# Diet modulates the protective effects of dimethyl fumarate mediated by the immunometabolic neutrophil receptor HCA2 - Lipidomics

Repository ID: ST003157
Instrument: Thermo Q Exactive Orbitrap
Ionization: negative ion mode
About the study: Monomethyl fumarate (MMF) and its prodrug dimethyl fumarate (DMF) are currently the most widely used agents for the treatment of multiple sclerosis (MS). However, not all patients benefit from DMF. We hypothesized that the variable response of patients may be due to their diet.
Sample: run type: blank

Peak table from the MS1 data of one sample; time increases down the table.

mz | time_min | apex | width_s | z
773.070 | 5.06 | 2.5e4 | 9 | -
783.099 | 5.06 | 2.3e4 | 7 | 1
774.072 | 5.06 | 2.1e4 | 7 | -
775.068 | 5.06 | 2.0e4 | 9 | 1
1881.849 | 5.06 | 1.8e4 | 27 | -
1868.951 | 5.06 | 1.8e4 | 18 | -
537.065 | 5.06 | 1.2e4 | 10 | -
391.135 | 5.10 | 1.9e4 | 50 | -
1780.969 | 5.10 | 1.7e4 | 8 | -
666.361 | 5.10 | 1.7e4 | 38 | -
443.832 | 5.10 | 1.2e4 | 28 | -
535.790 | 5.10 | 1.1e4 | 14 | -
744.785 | 5.12 | 2.7e4 | 136 | -
754.741 | 5.12 | 1.5e4 | 12 | -
383.103 | 5.12 | 1.3e4 | 34 | -
734.757 | 5.12 | 1.3e4 | 46 | -
612.795 | 5.12 | 1.0e4 | 28 | -
2034.931 | 5.14 | 2.1e4 | 22 | -
1783.846 | 5.14 | 1.4e4 | 69 | -
466.939 | 5.14 | 9.8e3 | 22 | -
1306.954 | 5.17 | 1.7e4 | 29 | -
481.463 | 5.17 | 1.1e4 | 38 | -
401.164 | 5.17 | 1.0e4 | 27 | -
796.726 | 5.17 | 9.8e3 | 15 | -
460.331 | 5.19 | 1.7e4 | 82 | -
381.106 | 5.21 | 1.9e4 | 34 | -
453.853 | 5.21 | 1.3e4 | 47 | -
544.810 | 5.21 | 1.0e4 | 8 | -
1133.985 | 5.24 | 1.2e4 | 19 | -
1155.962 | 5.26 | 1.5e4 | 33 | -
1857.921 | 5.28 | 1.7e4 | 27 | -
1879.950 | 5.28 | 1.7e4 | 10 | -
605.127 | 5.28 | 1.5e4 | 35 | -
520.838 | 5.28 | 1.2e4 | 179 | -
800.789 | 5.30 | 1.7e4 | 109 | -
1799.938 | 5.33 | 2.2e4 | 15 | -
854.760 | 5.33 | 1.4e4 | 37 | -
680.784 | 5.33 | 1.4e4 | 19 | -
936.765 | 5.33 | 1.0e4 | 16 | -
582.273 | 5.35 | 2.1e4 | 98 | -
644.725 | 5.35 | 1.1e4 | 25 | -
1647.881 | 5.37 | 1.9e4 | 48 | -
1699.942 | 5.39 | 2.0e4 | 19 | -
678.799 | 5.39 | 1.5e4 | 47 | -
1558.937 | 5.39 | 1.2e4 | 12 | -
639.151 | 5.39 | 1.1e4 | 56 | -
696.767 | 5.42 | 2.3e4 | 10 | -
547.857 | 5.42 | 1.2e4 | 26 | -
524.850 | 5.42 | 1.1e4 | 22 | -
417.211 | 5.42 | 1.1e4 | 100 | -
688.778 | 5.44 | 2.8e4 | 8 | -
1005.972 | 5.44 | 1.3e4 | 37 | -
840.803 | 5.46 | 1.2e4 | 22 | -
880.762 | 5.46 | 1.1e4 | 47 | -
665.052 | 5.46 | 9.5e3 | 51 | -
521.775 | 5.46 | 9.5e3 | 17 | -
452.849 | 5.49 | 1.1e4 | 121 | -
812.774 | 5.51 | 1.8e4 | 17 | -
1747.870 | 5.51 | 1.8e4 | 11 | -
612.798 | 5.51 | 1.1e4 | 14 | -
479.869 | 5.51 | 1.1e4 | 101 | -
1872.964 | 5.53 | 1.8e4 | 71 | -
1658.929 | 5.53 | 1.7e4 | 23 | -
2082.914 | 5.53 | 1.6e4 | 22 | -
868.777 | 5.53 | 1.2e4 | 58 | -
443.832 | 5.53 | 1.1e4 | 14 | -
708.758 | 5.53 | 1.0e4 | 30 | -
1855.810 | 5.56 | 1.4e4 | 10 | -
1853.824 | 5.58 | 1.8e4 | 22 | -
1784.948 | 5.58 | 1.7e4 | 28 | -
1368.987 | 5.58 | 1.4e4 | 14 | -
683.833 | 5.58 | 1.2e4 | 49 | -
572.782 | 5.58 | 1.1e4 | 23 | -
750.816 | 5.58 | 1.0e4 | 6 | -
1105.969 | 5.60 | 2.0e4 | 11 | -
1455.848 | 5.60 | 1.4e4 | 10 | -
906.722 | 5.60 | 1.1e4 | 10 | -
806.879 | 5.60 | 9.7e3 | 8 | -
754.741 | 5.63 | 1.2e4 | 60 | -
790.834 | 5.67 | 1.3e4 | 18 | -
609.813 | 5.69 | 1.1e4 | 12 | -
568.854 | 5.72 | 1.3e4 | 18 | -
604.463 | 5.72 | 1.1e4 | 25 | -
1680.977 | 5.74 | 2.0e4 | 32 | -
1558.938 | 5.74 | 1.7e4 | 15 | -
1256.956 | 5.74 | 1.2e4 | 19 | -
836.745 | 5.74 | 1.1e4 | 28 | -
1205.944 | 5.76 | 2.7e4 | 29 | -
504.868 | 5.76 | 2.2e4 | 282 | -
1772.971 | 5.76 | 1.9e4 | 58 | -
586.870 | 5.76 | 1.5e4 | 57 | -
503.131 | 5.76 | 1.2e4 | 45 | -
677.800 | 5.76 | 9.6e3 | 48 | -
1747.871 | 5.79 | 1.4e4 | 19 | -
1856.919 | 5.79 | 1.3e4 | 16 | -
878.733 | 5.79 | 1.3e4 | 65 | -
748.770 | 5.79 | 1.0e4 | 40 | -
858.118 | 5.81 | 2.2e4 | 7 | 1
857.118 | 5.81 | 1.9e4 | 7 | -
803.199 | 5.81 | 1.5e4 | 11 | -
804.199 | 5.81 | 1.4e4 | 7 | -
902.117 | 5.81 | 1.3e4 | 8 | -
805.199 | 5.81 | 1.3e4 | 5 | -
284.268 | 5.81 | 1.2e4 | 32 | -
904.117 | 5.81 | 1.1e4 | 5 | -
967.005 | 5.81 | 1.1e4 | 12 | -
734.758 | 5.81 | 1.1e4 | 49 | -
892.087 | 5.83 | 1.6e4 | 8 | 1
1268.992 | 5.83 | 1.2e4 | 15 | -
1983.932 | 5.85 | 1.6e4 | 10 | -
1257.952 | 5.85 | 1.4e4 | 5 | -
1547.885 | 5.85 | 1.3e4 | 18 | -
1180.004 | 5.85 | 9.6e3 | 8 | -
524.850 | 5.90 | 1.1e4 | 62 | -
894.778 | 5.90 | 9.7e3 | 60 | -
1680.975 | 5.94 | 1.4e4 | 31 | -
854.761 | 5.94 | 1.1e4 | 58 | -
422.923 | 5.94 | 1.1e4 | 70 | -
588.826 | 6.06 | 2.2e4 | 264 | -
1605.925 | 6.06 | 1.2e4 | 20 | -
1983.930 | 6.11 | 1.2e4 | 7 | -
602.843 | 6.13 | 1.2e4 | 116 | -
612.797 | 6.13 | 1.1e4 | 7 | -
836.744 | 6.18 | 9.5e3 | 33 | -
633.159 | 6.22 | 1.9e4 | 30 | -
375.177 | 6.25 | 1.2e4 | 13 | -
411.135 | 6.27 | 1.5e4 | 27 | -
693.521 | 6.35 | 2.0e4 | 25 | -
1305.939 | 6.35 | 1.8e4 | 23 | -
1772.974 | 6.40 | 1.1e4 | 22 | -
722.847 | 6.42 | 1.7e4 | 36 | -
1857.918 | 6.42 | 9.5e3 | 13 | -
476.777 | 6.47 | 2.0e4 | 17 | -
632.782 | 6.47 | 1.9e4 | 16 | -
336.860 | 6.47 | 1.5e4 | 17 | -
326.831 | 6.47 | 1.2e4 | 16 | -
1357.945 | 6.47 | 1.2e4 | 23 | -
1972.959 | 6.47 | 1.0e4 | 17 | -
2066.931 | 6.47 | 9.8e3 | 14 | -
694.525 | 6.47 | 9.5e3 | 30 | -
648.367 | 6.49 | 1.5e4 | 10 | -
670.830 | 6.54 | 1.4e4 | 30 | -
615.845 | 6.54 | 1.2e4 | 116 | -
656.814 | 6.56 | 2.2e4 | 212 | -
462.806 | 6.56 | 9.8e3 | 80 | -
877.219 | 6.68 | 1.8e4 | 10 | 1
921.110 | 6.70 | 2.5e4 | 10 | -
922.111 | 6.70 | 2.4e4 | 8 | -
931.139 | 6.70 | 1.8e4 | 7 | 1
967.110 | 6.70 | 1.1e4 | 6 | 1
966.107 | 6.70 | 1.1e4 | 8 | -
976.136 | 6.70 | 9.9e3 | 8 | 1
708.831 | 6.73 | 2.6e4 | 415 | -
518.883 | 6.73 | 1.2e4 | 18 | -
736.832 | 6.73 | 1.0e4 | 51 | -
1405.935 | 6.81 | 1.5e4 | 41 | -
792.791 | 6.81 | 1.1e4 | 149 | -
698.803 | 6.81 | 9.7e3 | 126 | -
1872.965 | 6.84 | 1.0e4 | 14 | -
630.815 | 6.98 | 1.2e4 | 198 | -
1680.984 | 7.03 | 1.0e4 | 19 | -
724.802 | 7.08 | 1.6e4 | 131 | -
667.846 | 7.08 | 1.1e4 | 6 | -
748.846 | 7.10 | 2.6e4 | 242 | -
677.526 | 7.10 | 9.9e3 | 24 | -
336.860 | 7.15 | 2.2e4 | 20 | -
676.398 | 7.15 | 2.1e4 | 20 | -
648.367 | 7.15 | 1.7e4 | 17 | -
1734.955 | 7.15 | 1.2e4 | 12 | -
1405.938 | 7.15 | 1.1e4 | 63 | -
704.430 | 7.15 | 9.9e3 | 30 | -
326.831 | 7.17 | 1.2e4 | 20 | -
686.754 | 7.32 | 1.3e4 | 35 | -
476.777 | 7.34 | 2.0e4 | 36 | -
632.782 | 7.34 | 1.7e4 | 23 | -
654.859 | 7.39 | 1.9e4 | 222 | -
665.550 | 7.44 | 1.8e4 | 22 | -
1756.928 | 7.72 | 9.5e3 | 38 | -
997.128 | 7.75 | 2.4e4 | 8 | 1
995.129 | 7.75 | 2.1e4 | 9 | 1
699.481 | 7.75 | 2.0e4 | 62 | -
951.239 | 7.75 | 2.0e4 | 9 | 1
1005.158 | 7.75 | 1.5e4 | 12 | 1
1050.155 | 7.75 | 1.1e4 | 7 | 1
1041.127 | 7.75 | 1.0e4 | 11 | -
700.484 | 7.91 | 1.1e4 | 74 | -
686.427 | 7.96 | 1.0e4 | 35 | -
806.808 | 8.01 | 1.1e4 | 30 | -
902.589 | 8.30 | 1.1e4 | 29 | 1
747.554 | 8.52 | 1.6e4 | 27 | -
1173.765 | 8.71 | 2.8e4 | 10 | 1
1238.776 | 8.74 | 2.6e4 | 10 | 1
383.354 | 8.74 | 2.2e4 | 52 | -
1221.784 | 8.74 | 1.4e4 | 7 | -
1211.759 | 8.76 | 1.2e4 | 8 | 1
928.604 | 8.78 | 1.2e4 | 26 | -
705.582 | 8.83 | 1.6e4 | 18 | -
1069.148 | 8.90 | 1.4e4 | 10 | 1
1071.147 | 8.92 | 2.1e4 | 10 | -
1025.258 | 8.92 | 1.7e4 | 10 | 1
